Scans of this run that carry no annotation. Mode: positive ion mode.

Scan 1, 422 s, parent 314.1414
**Low** 97.1212 105.0325 115.0066 140.0649 143.0021 145.0159 151.9794 165.9770 167.1500 179.0531 193.0582 197.0897 199.1058 202.0432 205.0668 231.2075 263.0892 276.1570 277.1847 278.2728 278.9756 311.0981
**Mid** 149.0601 239.1305 257.1389 294.1699
**High** 275.1537 293.1639

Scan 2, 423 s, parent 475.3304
**Low** 95.0862 119.9984 132.9681 134.9667 195.9479 233.0781 240.1373 247.2064 258.9285 261.1411 276.1567 276.3071 277.1589 293.3493 337.1926 338.9650 353.1968 371.2245 381.1804 437.1820 439.3058 457.3182
**Mid** 239.1343 257.1406 294.1658 311.1782
**High** 275.1534 293.1656

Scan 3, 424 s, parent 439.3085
**Low** 161.1308 172.9593 178.9962 195.0248 197.0085 198.9978 210.9881 239.0905 255.0570 260.9026 261.0292 271.1220 277.1531 287.1617 288.1323 312.1787 335.1836 355.2191 370.0265 379.0805 419.2122
**Mid** 239.1348 258.1504 276.1552 294.1705
**High** 257.1399 275.1567 293.1630

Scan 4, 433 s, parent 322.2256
**Low** 95.0844 100.9886 112.9886 119.0012 145.0984 147.0773 165.0194 168.0257 171.1062 185.0313 189.0026 190.0410 211.2033 223.0500 227.0956 279.1061 279.1677 283.1609 286.2395 306.1852
**Mid** 131.0018 149.0130 167.0235 267.1643 285.1736 285.2422 304.1898
**High** 303.1832

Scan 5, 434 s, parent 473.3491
**Low** 95.0857 185.0366 224.0520 286.1768 286.2473 307.1737 323.2315 339.2073 341.2011
**Mid** 112.0275 131.0011 149.0132 167.0212 211.2055 267.1630 285.1733 285.2407 304.1898 321.1956 322.7276 360.2143 378.2232
**High** 217.1272 223.0499 303.1841 322.2246 359.2119 377.2208

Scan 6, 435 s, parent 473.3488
**Low** 123.1145 134.9964 171.1015 185.0322 226.1331 323.2362 324.2278 341.2031
**Mid** 112.0282 131.0011 149.0113 211.2058 267.1648 285.2418 286.2446 304.1898 321.2018 322.7331 360.2170 473.3433
**High** 167.0209 217.1257 223.0476 285.1743 303.1846 322.2249 359.2131 377.2211

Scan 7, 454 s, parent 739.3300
**Low** 281.1370 366.1976 427.2206
**Mid** 338.1077 365.1936 426.2175
**High** 337.1033 425.2136

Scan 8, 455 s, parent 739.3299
**Low** 281.1341 339.1121 366.1997 367.2006 427.2274
**Mid** 338.1099 365.1936 426.2185
**High** 337.1046 425.2145

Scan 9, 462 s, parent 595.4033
**Low** 301.1998 337.1949 353.2026
**Mid** 318.1823 336.1920
**High** 317.1792 335.1894

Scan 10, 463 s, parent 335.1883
**Low** 122.9770 131.0026 137.0262 138.9838 143.0031 149.0591 151.0071 161.0160 166.9998 168.0071 169.0166 169.0541 172.9852 177.0304 185.0092 189.0087 281.1007
**Mid** 140.9838 146.9958 149.0098 157.0158 159.0081 174.9876 176.9935 191.0003 318.1805
**High** 317.1787 335.1893

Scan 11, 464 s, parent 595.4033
**Low** 301.2093 317.2420 319.1829 335.2509 337.2165 341.1766 343.1873 353.1985 358.2042
**Mid** 318.1827 336.1937
**High** 317.1788 335.1892

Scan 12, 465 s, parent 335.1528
**Mid** 142.9781 142.9998 144.9981 148.9903 149.0111 151.0106 154.9950 156.9795 157.0127 161.0073 165.0048 166.9975 170.9934 173.0164 174.9918 177.0240 185.0106 186.9881 189.0056 191.0349 198.0179 199.0222 245.1012 318.1794 331.1374 333.1510
**High** 140.9841 317.1826

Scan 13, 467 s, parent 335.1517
**Mid** 84.9602 131.0004 139.0022 140.9825 141.0226 142.9987 149.0064 153.0236 157.0191 165.0069 167.9703 168.9920 170.9969 172.9931 178.9802 185.0110 189.0048 202.0500 207.0233 207.0684 209.0332 223.0299 225.0377 331.1386 333.1497
**High** 174.9908 317.1769 318.1848

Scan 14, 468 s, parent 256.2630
**Low** 115.9671 130.0410 133.9713 134.0078 135.1145 154.1271 159.0508 198.1273 199.1232 212.2379 214.0972 216.0719
**Mid** 215.1297
**High** 256.2630

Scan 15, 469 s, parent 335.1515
**Low** 110.9743 112.9941 142.0267 143.0022 156.9768 163.0052 171.0278 181.0563 183.0295 191.0398 191.9777 204.0068 209.0047 279.0810 279.1139 333.1562
**Mid** 140.9867 150.0598 167.0025 169.0160 176.9865 185.0470 189.0073 191.0001 203.0194 245.1088 318.1831
**High** 317.1803

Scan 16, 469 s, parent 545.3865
**Low** 137.9664 185.2264 193.0028 229.9344 255.0613 274.9994 284.2726 298.0370 303.1878 304.1904 317.2288 319.2539 319.3235 325.6555 337.1978 342.1812 353.2055 362.8792 381.0034 466.2328 486.9506 528.5032
**Mid** 318.1823 336.1922
**High** 317.1796 335.1912

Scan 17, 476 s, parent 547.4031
**Low** 111.0431 183.0177 184.1018 191.0039 222.1243 248.9390 260.2506 313.1931 331.2395 369.2033 403.1785 439.3097 501.2288 545.0978
**Mid** 293.1795 312.1902 330.2030
**High** 311.1884 329.2020

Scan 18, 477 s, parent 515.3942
**Low** 121.0294 225.0536 239.2368 313.2747 314.2759 351.7616 406.2590 407.2505 462.2791
**Mid** 112.0294 131.0002 149.0112 167.0219 240.1452 295.1935 314.2083 332.2185 349.2250 350.7592 351.2610 388.2444 405.2533
**High** 223.0485 231.1433 313.2047 331.2157 350.2566 387.2413

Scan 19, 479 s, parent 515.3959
**Low** 107.0867 149.0114 194.1191 202.0968 239.2350 313.2722 314.2094 351.2614 369.2430 407.2577
**Mid** 112.0279 131.0045 167.0223 224.0550 240.1476 295.1972 313.2060 332.2191 349.2286 350.7592 388.2452 406.2524
**High** 223.0482 231.1422 331.2149 350.2582 387.2437 405.2505

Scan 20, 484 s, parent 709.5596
**Low** 147.0269 184.0628 186.9539 188.9434 190.9373 237.0557 250.9759 301.1081 339.1572 343.2012 349.2111 355.2657 360.7440 361.2033 365.1044 366.1353 380.3528 381.2937 382.2833 545.8727 707.4720 707.5200
**Mid** 337.2012 354.2694 379.1592 380.2882
**High** 353.2653 379.2807

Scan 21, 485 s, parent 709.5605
**Low** 337.1667 381.2910
**Mid** 354.2706 380.2859
**High** 353.2664 379.2818

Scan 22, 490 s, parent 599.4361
**Low** 320.2014 339.2095 356.2193
**Mid** 319.1949 338.2076 355.2142
**High** 337.2062

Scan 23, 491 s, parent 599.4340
**Low** 320.1943 321.2235 356.2175
**Mid** 319.1946 338.2086 355.2151
**High** 337.2059

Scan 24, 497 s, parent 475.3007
**Low** 148.0280 151.9910 180.0268 208.9774 229.0453 229.1633 229.1959 232.0325 233.0843 243.1773 307.0620 307.1737 313.2707 331.2159 337.2325 362.8808 364.1885
**Mid** 252.0548 308.1125 398.0139
**High** 251.0452 307.1110 363.1768

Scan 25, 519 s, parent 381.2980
**Mid** 131.0021 140.9832 142.9997 153.0202 157.0170 161.0136 166.9872 167.0350 169.0168 170.9938 172.9926 175.0277 176.9865 177.0054 181.0541 183.0347 187.0438 191.0030 198.9980 199.0264 203.0230 205.0134 217.0440 229.0392
**High** 149.0113 174.9911 185.0119 189.0042

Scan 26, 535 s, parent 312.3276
**Low** 88.0846 161.0706 163.0942 167.9682 189.8708 198.0822 200.8558 210.0721 211.0311 211.8926 231.8850 237.8719 252.9009 259.8693 260.0942 275.8665 310.3057
**Mid** 149.0633 220.8725
**High** 312.3268

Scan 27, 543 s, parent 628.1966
**Low** 149.0454 297.0818 303.0173 303.0624 304.0211 342.9994 360.0304 365.1231 372.1035 374.0970
**Mid** 167.0546 224.0644 267.0046 281.0493 285.0097 286.0065 300.0608 301.0595 356.0726 357.0724 359.0247 371.1014 373.0842 429.0938
**High** 223.0639 225.0436 299.0632 355.0700

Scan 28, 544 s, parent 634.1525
**Low** 374.0914 392.3878
**Mid** 190.1113 200.9950 224.0717 225.0348 226.0483 228.0311 265.2629 268.9882 269.9902 271.0000 282.2836 285.0158 287.0014 299.0632 300.0614 301.0670 302.0631 355.0694 357.0689 358.0682 359.0641 360.0198 360.0496 365.1063 375.0826
**High** 634.1518

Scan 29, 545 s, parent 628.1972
**Low** 224.0676 227.0474 239.1032 267.9988 301.0662 304.0262 342.0205 374.0815 429.0871
**Mid** 167.0581 226.0420 267.0010 281.0501 287.0061 300.0627 303.0205 341.0148 357.0672 359.0327 360.0271 371.1011 373.0808
**High** 223.0639 225.0428 285.0098 299.0622 355.0705 356.0710

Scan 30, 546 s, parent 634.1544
**Mid** 166.0508 226.0420 264.2655 285.0172 286.0126 286.0727 286.8291 301.0589 302.0700 319.2342 357.0623 359.0200 365.1091 373.0994
**High** 634.1475

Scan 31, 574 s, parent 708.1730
**Mid** 167.0539 169.0499 184.0733 225.0407 225.0620 227.0402 241.0914 283.0492 285.0066 286.0131 291.2265 299.0578 300.0638 301.0598 355.0639 356.0714 357.0694 358.0652 359.0285 360.0748 361.0295 361.0675 362.0207 363.0258 375.0876 431.0802
**High** 223.0645 708.1711

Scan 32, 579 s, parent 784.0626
**Low** 87.0441 124.9988 158.1322 167.0573 173.1139 175.1339 184.1119 255.1586 262.2563 272.1815 365.1253 367.2793 389.2522 429.2828 445.2918 505.3383 563.3681 598.5589 601.5237 603.4410 603.5340 621.4074 679.4589 737.5052
**Mid** 115.0784 185.0758 447.3012
**High** 184.0728

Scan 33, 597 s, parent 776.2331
**Low** 224.0637 286.0185 303.0210 415.0380 446.1207
**Mid** 167.0556 225.0446 239.0952 281.0551 285.0120 297.0835 300.0628 301.0605 341.0208 356.0735 357.0690 360.0293 361.0281 371.1008 372.1030 373.0856 429.0892 430.0924 445.1180
**High** 223.0637 299.0631 355.0715 359.0279

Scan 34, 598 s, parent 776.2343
**Low** 286.0101 301.0623 374.0890 415.0400
**Mid** 167.0550 224.0667 225.0422 267.0006 281.0503 285.0099 297.0842 300.0631 303.0214 341.0215 356.0708 357.0705 360.0341 361.0268 371.1017 372.1018 373.0821 429.0897 430.0916 445.1275
**High** 223.0639 299.0625 355.0710 359.0278

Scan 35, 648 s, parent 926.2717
**Low** 147.0626 266.9970 268.9755 298.0801 301.0621 341.0161 431.0885 446.1112
**Mid** 223.0637 239.1032 281.0497 285.0096 297.0843 299.0613 300.0648 357.0704 359.0281 360.0313 361.0290 371.1043 372.1029 373.0827 375.0789 429.0888 430.0965 445.1213
**High** 355.0725 356.0690

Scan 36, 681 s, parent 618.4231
**Mid** 177.1205 185.0252 209.0943 235.1289 245.1939 247.2050 293.2325 305.0760 310.9304 329.9452 331.9557 332.9914 353.9583 455.9856 477.9980 540.1016 615.5662
**High** 351.9596 393.9709 413.9754 540.0059

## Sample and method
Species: Homo sapiens
Instrument: maXis
Study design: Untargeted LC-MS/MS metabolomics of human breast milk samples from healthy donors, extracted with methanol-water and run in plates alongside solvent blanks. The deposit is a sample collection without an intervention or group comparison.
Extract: methanol-water (4:1)
Method: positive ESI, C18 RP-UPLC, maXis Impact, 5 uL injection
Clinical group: healthy
Material: breast milk
Keywords: breast milk, GNPS, SEED CMI
